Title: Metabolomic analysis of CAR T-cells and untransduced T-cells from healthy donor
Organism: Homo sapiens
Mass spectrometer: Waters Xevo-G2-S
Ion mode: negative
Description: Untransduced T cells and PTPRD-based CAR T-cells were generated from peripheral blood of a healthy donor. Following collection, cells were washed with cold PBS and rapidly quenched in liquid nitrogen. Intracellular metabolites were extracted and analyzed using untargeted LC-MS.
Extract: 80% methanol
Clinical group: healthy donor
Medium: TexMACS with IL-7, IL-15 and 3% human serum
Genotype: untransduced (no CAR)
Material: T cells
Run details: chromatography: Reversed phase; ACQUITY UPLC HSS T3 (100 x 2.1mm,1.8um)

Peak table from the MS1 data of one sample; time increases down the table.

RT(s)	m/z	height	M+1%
926	328.196	6.6e3	-
926	913.090	4.6e3	-
926	477.359	4.4e3	-
927	1004.533	3.4e4	53
929	768.899	5.5e3	-
929	1086.857	4.8e3	-
930	375.939	2.6e4	-
930	814.902	1.8e4	-
930	882.891	1.4e4	-
930	950.880	1.1e4	-
930	1018.869	7.1e3	-
930	739.182	5.1e3	-
930	1062.879	4.3e3	-
930	900.861	4.2e3	-
930	876.859	3.7e3	-
931	1120.907	2.9e4	22
931	196.991	2.5e4	-
931	118.998	2.4e4	-
931	978.912	2.1e4	-
931	1046.902	1.5e4	-
931	1262.934	1.5e4	-
931	761.164	1.4e4	27
931	1114.892	1.3e4	-
931	815.139	1.2e4	28
931	628.906	1.2e4	-
931	926.896	9.9e3	-
931	764.883	8.8e3	-
931	543.945	6.9e3	-
931	630.906	5.4e3	-
931	1000.907	5.1e3	-
931	798.925	4.9e3	-
931	1019.106	4.7e3	-
931	1098.907	4.6e3	-
931	313.251	4.2e3	-
931	521.387	4.0e3	-
931	324.985	4.0e3	-
932	827.483	3.2e4	-
932	678.922	3.1e4	16
932	1278.900	3.1e4	26
932	558.917	2.7e4	-
